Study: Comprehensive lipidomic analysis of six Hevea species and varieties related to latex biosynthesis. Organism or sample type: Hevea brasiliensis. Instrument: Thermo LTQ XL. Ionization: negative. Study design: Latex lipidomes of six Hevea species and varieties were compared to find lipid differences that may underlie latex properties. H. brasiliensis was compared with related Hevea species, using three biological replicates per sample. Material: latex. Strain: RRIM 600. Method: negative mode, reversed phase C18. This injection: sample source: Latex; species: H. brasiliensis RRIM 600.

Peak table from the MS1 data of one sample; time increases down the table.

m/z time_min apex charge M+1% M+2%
1001.3 29.94 7.3e3 - - -
1077.3 29.94 5.5e3 1 85 -
226.9 30.01 4.1e3 - - -
805.2 30.15 1.6e4 - - -
1262.7 30.15 2.6e3 - - -
792.2 30.15 2.3e3 - - -
485.3 30.22 1.3e4 - - -
1002.3 30.22 6.1e3 - - -
581.0 30.35 2.3e3 - - -
926.2 30.42 4.4e3 - - -
686.2 30.42 3.1e3 - - -
637.2 30.56 7.2e3 - - -
233.2 30.56 7.0e3 - - -
219.8 30.56 2.7e3 - - -
425.1 30.61 4.8e3 - - -
364.0 30.61 1.7e3 - - -
501.1 30.96 1.2e4 - - -
250.1 30.96 2.1e3 - - -
1129.3 31.06 7.8e3 - - -
238.9 31.15 2.3e3 - - -
249.1 31.39 1.5e4 1 23 -
249.0 31.39 7.6e3 - - -
425.1 31.39 2.9e3 - - -
384.9 31.45 3.1e3 - - -
316.9 31.57 6.6e3 - - -
637.1 31.60 2.4e3 - - -
789.2 31.66 8.1e3 - - -
593.2 31.67 6.6e3 - - -
880.4 31.68 2.0e3 - - -
1146.0 31.69 2.5e3 - - -
543.1 31.76 4.7e3 - - -
1262.7 31.77 2.2e3 - - -
637.1 31.78 2.8e3 - - -
502.1 31.93 3.4e3 - - -
425.1 32.02 3.2e3 - - -
1146.0 32.09 2.9e3 - - -
249.1 32.10 1.5e4 - - -
543.1 32.14 5.2e3 - - -
1262.7 32.22 2.3e3 - - -
1146.0 32.23 2.0e3 - - -
